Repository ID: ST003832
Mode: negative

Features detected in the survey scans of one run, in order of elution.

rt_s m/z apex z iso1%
240 224.057 5.3e4 - -
240 263.058 4.9e4 - -
240 87.020 4.6e4 - -
240 126.020 4.3e4 - -
240 307.048 4.2e4 - -
240 393.033 4.1e4 - -
242 713.125 1.7e5 - -
242 75.026 1.2e5 - -
242 75.006 1.0e5 - -
242 134.061 1.0e5 - -
242 341.100 4.5e4 - -
242 359.074 3.8e4 - -
243 469.130 7.3e4 - -
243 469.372 4.7e4 - -
243 363.056 4.7e4 - -
243 309.047 3.7e4 - -
245 505.101 2.2e5 1 21
245 405.049 2.1e5 - -
245 607.095 1.1e5 1 30
245 469.137 1.0e5 - -
245 334.047 4.6e4 - -
245 413.059 4.1e4 - -
245 468.840 4.1e4 - -
245 142.999 2.8e5 - -
245 103.000 6.3e4 - -
245 495.097 5.9e4 - -
245 154.015 5.3e4 - -
245 418.081 5.2e4 - -
245 260.034 3.9e4 - -
246 215.068 3.4e5 - -
246 409.028 7.3e4 - -
246 203.037 7.3e4 - -
246 102.976 4.3e4 - -
246 868.578 4.0e4 - -
248 312.042 1.1e5 - -
248 699.129 7.7e4 - -
248 552.089 6.7e4 - -
248 655.138 6.5e4 - -
248 83.025 5.2e4 - -
248 849.613 4.2e4 - -
249 378.058 7.7e4 1 12
249 74.991 9.1e4 - -
249 374.042 8.4e4 - -
249 156.031 5.9e4 - -
249 379.034 5.7e4 - -
249 468.092 5.4e4 - -
249 792.545 5.1e4 - -
249 350.063 3.9e4 - -
251 117.015 1.3e5 - -
251 137.025 6.3e4 - -
251 112.040 5.7e4 - -
252 698.133 3.6e4 - -
252 313.038 4.5e5 - -
252 406.069 3.3e5 - -
252 335.080 1.9e5 - -
252 303.054 7.5e4 - -
252 466.089 6.9e4 - -
252 420.033 5.1e4 - -
252 112.999 4.8e4 - -
254 553.086 2.2e5 1 25
254 681.098 8.3e4 1 34
254 575.070 5.6e4 - -
254 695.115 4.0e4 - -
254 244.055 3.7e4 - -
255 115.071 9.5e4 - -
255 74.992 7.6e4 - -
255 334.084 7.0e4 - -
255 314.041 6.5e4 - -
255 215.057 5.3e4 - -
255 320.956 4.8e4 - -
255 220.945 4.8e4 - -
255 248.081 3.6e4 - -
257 74.001 1.4e5 - -
257 191.009 1.1e5 - -
257 109.041 6.9e4 - -
257 221.042 6.0e4 - -
257 205.160 5.9e4 - -
257 795.149 4.6e4 - -
257 112.004 4.5e4 - -
257 439.079 4.2e4 - -
257 597.113 3.6e4 - -
258 88.988 1.0e5 - -
258 329.013 7.8e4 - -
258 151.004 7.7e4 - -
258 478.056 7.6e4 - -
258 404.053 6.6e4 - -
258 418.032 6.3e4 - -
258 788.551 6.3e4 - -
258 847.597 6.0e4 - -
258 418.068 5.6e4 - -
258 275.058 4.9e4 - -
259 467.086 3.0e5 - -
260 375.039 2.9e5 1 18
260 419.029 2.4e5 - -
260 419.065 2.4e5 - -
260 517.065 1.9e5 1 22
260 117.015 1.4e5 - -
260 91.029 1.2e5 - -
260 89.002 8.9e4 - -
260 152.981 7.8e4 - -
260 885.556 7.7e4 - -
260 462.070 4.9e4 - -
260 613.111 3.8e4 - -
260 254.031 3.8e4 - -
261 243.081 5.6e4 - -
261 413.047 4.9e4 - -
261 162.013 1.6e5 - -
261 110.976 7.9e4 - -
261 516.069 4.7e4 - -
261 130.088 4.6e4 - -
261 83.025 4.6e4 - -
261 218.031 4.4e4 - -
261 153.031 3.9e4 - -
262 469.117 1.1e5 - -
263 436.079 2.8e5 - -
263 243.052 2.3e5 - -
263 433.025 2.0e5 1 15
263 388.021 1.5e5 - -
263 334.019 8.9e4 - -
263 227.020 8.9e4 - -
263 288.045 8.8e4 - -
263 393.085 7.8e4 - -
263 219.107 6.6e4 - -
263 102.020 5.6e4 - -
263 257.029 5.0e4 - -
263 250.145 4.3e4 - -
263 235.171 4.1e4 - -
263 388.970 3.6e4 - -
264 381.021 8.1e4 - -
264 599.093 5.2e4 - -
264 210.987 1.6e5 - -
264 870.593 5.0e4 - -
264 606.099 4.3e4 - -
264 284.015 3.7e4 - -
265 451.029 3.9e4 - -
266 390.022 1.0e5 - -
266 446.077 5.5e4 - -
266 261.043 3.7e4 - -
267 165.075 1.4e5 - -
267 88.988 1.1e5 - -
267 89.022 1.1e5 - -
267 116.986 1.1e5 - -
267 89.002 9.9e4 - -
267 901.177 8.8e4 - -
267 169.015 7.7e4 - -
267 188.996 4.3e4 - -
267 221.119 3.9e4 - -
268 307.085 4.3e5 - -
268 477.053 3.5e5 - -
268 392.053 1.9e5 - -
268 378.074 1.3e5 - -
268 487.054 1.1e5 - -
268 306.089 9.6e4 - -
268 454.062 6.5e4 - -
268 366.058 3.7e4 - -
268 535.075 3.7e4 - -
269 750.550 5.6e4 - -
269 849.613 5.4e4 - -
269 265.148 5.2e4 - -
269 242.031 4.9e4 - -
269 153.031 4.9e4 - -
269 438.043 4.0e4 - -
269 564.091 4.0e4 - -
269 379.058 3.8e4 - -
269 94.030 3.8e4 - -
269 639.107 3.6e4 - -
270 173.096 2.2e5 - -
270 170.092 1.1e5 - -
270 137.036 1.0e5 - -
270 325.005 6.3e4 - -
270 792.545 5.9e4 - -
270 100.986 4.4e4 - -
270 818.560 4.1e4 - -
272 335.063 7.2e4 - -
272 677.049 6.8e4 - -
272 837.125 3.9e4 - -
273 453.059 4.2e5 - -
273 408.097 2.9e5 - -
273 381.032 2.3e5 1 14
273 432.119 1.2e5 1 29
273 469.118 1.1e5 - -
273 481.025 1.1e5 - -
273 420.060 9.8e4 - -
273 361.040 7.7e4 - -
273 308.088 5.1e4 - -
273 465.068 3.7e4 - -
273 365.054 2.7e5 - -
273 437.040 1.5e5 - -
273 376.058 1.4e5 - -
273 182.991 1.3e5 - -
273 565.088 1.2e5 - -
273 253.020 9.1e4 - -
273 407.029 8.2e4 - -
273 436.092 7.8e4 - -
273 152.981 7.8e4 - -
273 364.059 6.9e4 - -
273 488.086 6.5e4 - -
273 344.068 5.9e4 - -
273 175.042 5.9e4 - -
273 621.077 5.8e4 - -
273 156.076 5.5e4 - -
273 443.101 4.8e4 - -
273 145.034 4.4e4 - -
273 480.082 4.3e4 - -
274 407.101 8.6e4 - -
274 465.106 4.5e4 - -
275 243.013 2.1e5 - -
275 117.024 1.1e5 - -
275 330.028 6.1e4 - -
275 143.035 5.5e4 - -
275 434.063 4.9e4 - -
275 185.155 4.9e4 - -
275 443.094 4.8e4 - -
275 188.021 4.5e4 - -
275 132.930 4.4e4 - -
275 250.057 4.3e4 - -
275 259.058 4.2e4 - -
275 403.034 4.0e4 - -
275 236.005 3.9e4 - -
275 408.048 3.6e4 - -
276 435.060 2.0e5 - -
276 473.037 1.2e5 - -
276 549.090 1.1e5 - -
276 95.980 1.1e5 - -
276 436.055 1.1e5 - -
276 260.067 7.4e4 - -
276 305.069 5.9e4 - -
276 486.058 4.1e4 - -
276 425.075 3.8e4 - -
277 472.040 3.7e4 - -
278 221.042 7.5e4 - -
278 220.179 5.5e4 - -
279 179.057 7.3e4 - -
280 345.064 2.3e5 - -
280 469.119 8.3e4 - -
280 88.041 5.2e4 - -
280 710.077 4.2e4 - -
280 122.025 3.9e4 - -
280 145.051 3.8e4 - -
282 101.036 8.7e4 - -
282 117.016 8.4e4 - -
282 89.047 6.8e4 - -
282 443.081 5.8e4 - -
282 287.089 4.1e4 - -
282 900.180 3.7e4 - -
283 130.051 1.3e5 - -
283 123.020 4.3e4 - -
283 159.067 3.9e4 - -
285 435.095 3.8e4 - -
285 841.158 9.0e4 - -
285 288.976 5.8e4 - -
285 112.040 5.0e4 - -
285 275.041 4.7e4 - -
285 94.030 4.0e4 - -
285 103.040 3.9e4 - -
286 409.045 1.2e5 - -
286 96.009 4.3e4 - -
286 185.155 4.2e4 - -
288 228.052 6.4e4 - -
288 105.019 3.0e5 - -
289 411.085 1.8e5 - -
289 368.056 1.6e5 1 20
289 653.102 1.4e5 - -
289 709.075 1.2e5 - -
289 481.101 1.1e5 - -
289 100.041 8.2e4 - -
289 453.107 6.5e4 - -
289 167.047 5.4e4 - -
289 117.024 5.3e4 - -
289 219.052 5.0e4 - -
289 840.160 4.6e4 - -
289 238.979 4.6e4 - -
289 404.089 4.2e4 - -
291 189.052 5.0e4 - -
291 91.040 4.5e4 - -
291 466.103 4.3e4 - -
291 221.042 4.3e4 - -
292 420.084 5.1e4 - -
292 654.106 4.2e4 1 44
292 652.105 3.8e4 - -
294 185.082 6.1e4 - -
294 76.012 4.8e4 - -
294 82.030 4.7e4 - -
294 181.051 4.4e4 - -
295 245.078 6.3e4 - -
295 480.105 3.6e4 - -
297 915.193 7.6e4 - -
297 199.025 5.1e4 - -
297 318.047 4.5e4 - -
297 122.025 3.7e4 - -
297 184.026 3.7e4 - -
297 261.006 3.7e4 - -
298 345.028 4.0e5 1 14
298 346.059 1.9e5 - -
298 291.053 7.6e4 - -
298 404.065 6.2e4 - -
298 371.975 5.6e4 - -
298 587.092 4.3e4 1 26
298 448.091 4.2e4 - -
298 316.068 3.6e4 - -
298 129.025 5.6e4 - -
298 428.069 5.5e4 - -
298 191.029 4.0e4 - -
300 129.014 6.3e4 - -
300 189.052 5.2e4 - -
300 129.059 3.9e4 - -
300 158.046 3.5e4 - -
301 146.046 2.6e5 - -
301 98.025 2.2e5 - -
301 236.005 9.6e4 - -
301 93.035 6.6e4 - -
301 195.042 5.6e4 - -
301 205.160 5.1e4 - -
303 294.994 2.2e5 - -
303 347.043 1.1e5 - -
303 551.106 6.2e4 1 36
303 188.021 4.5e4 - -
303 104.007 3.7e4 - -
304 447.096 8.4e4 - -
304 109.041 6.3e4 - -
304 191.011 5.3e4 - -
304 125.025 4.7e4 - -
304 128.981 3.8e4 - -
304 182.046 3.6e4 - -
306 84.046 4.5e4 - -
306 169.062 3.9e4 - -
306 135.045 3.7e4 - -
307 136.101 1.3e5 - -
307 129.015 6.7e4 - -
309 76.970 1.9e5 - -
309 127.052 5.6e4 - -
310 145.034 6.3e4 - -
310 129.039 4.2e4 - -
312 319.049 1.4e5 1 7
312 100.986 6.6e4 - -
313 94.030 3.8e4 - -
315 318.065 8.4e4 - -
315 168.031 5.0e4 - -
315 103.040 4.1e4 - -
316 145.051 4.5e4 - -
318 343.053 1.1e5 - -
318 191.011 5.7e4 - -
318 129.016 5.5e4 - -
318 104.036 5.1e4 - -
318 127.040 3.8e4 - -
319 88.041 6.1e4 - -
321 103.999 5.4e4 - -
321 697.131 3.7e4 - -
322 87.009 3.7e5 - -
322 344.032 9.9e4 - -
322 160.025 5.8e4 - -
322 225.052 5.5e4 - -
322 140.036 4.5e4 - -
322 128.981 4.2e4 - -
322 112.999 4.2e4 - -
322 125.025 3.9e4 - -
324 372.972 1.8e5 - -
324 378.049 6.7e4 - -
324 130.993 5.8e4 - -
324 151.052 5.7e4 - -
324 129.059 5.6e4 - -
324 96.009 5.1e4 - -
324 305.033 4.8e4 - -
324 220.179 4.7e4 - -
324 238.979 4.7e4 - -
324 173.027 4.3e4 - -
324 713.124 4.2e4 - -
324 82.030 3.9e4 - -
324 310.050 3.9e4 - -
324 112.041 3.8e4 - -
325 152.981 3.7e4 - -
325 212.057 3.7e4 - -
327 145.010 5.7e4 - -
329 266.999 4.9e4 - -
330 407.065 2.0e5 - -
330 376.070 1.4e5 - -
330 423.060 1.1e5 - -
330 335.080 8.1e4 - -
330 191.029 6.1e4 - -
330 406.068 5.7e4 - -
330 375.074 4.5e4 - -
331 244.047 1.2e5 - -
332 153.031 4.7e4 - -
333 121.041 4.2e4 - -
334 433.081 7.7e4 - -
335 191.011 8.8e4 - -
335 255.063 8.5e4 - -
335 163.017 5.0e4 - -
336 87.009 4.4e5 - -
336 128.981 8.7e4 - -
336 172.958 5.8e4 - -
336 157.051 4.8e4 - -
336 855.171 4.2e4 - -
336 406.068 4.2e4 - -
336 348.075 3.8e4 - -
336 374.055 3.7e4 - -
337 391.054 4.9e4 - -
337 350.042 3.6e4 - -
337 111.020 2.8e5 - -
337 171.041 2.2e5 - -
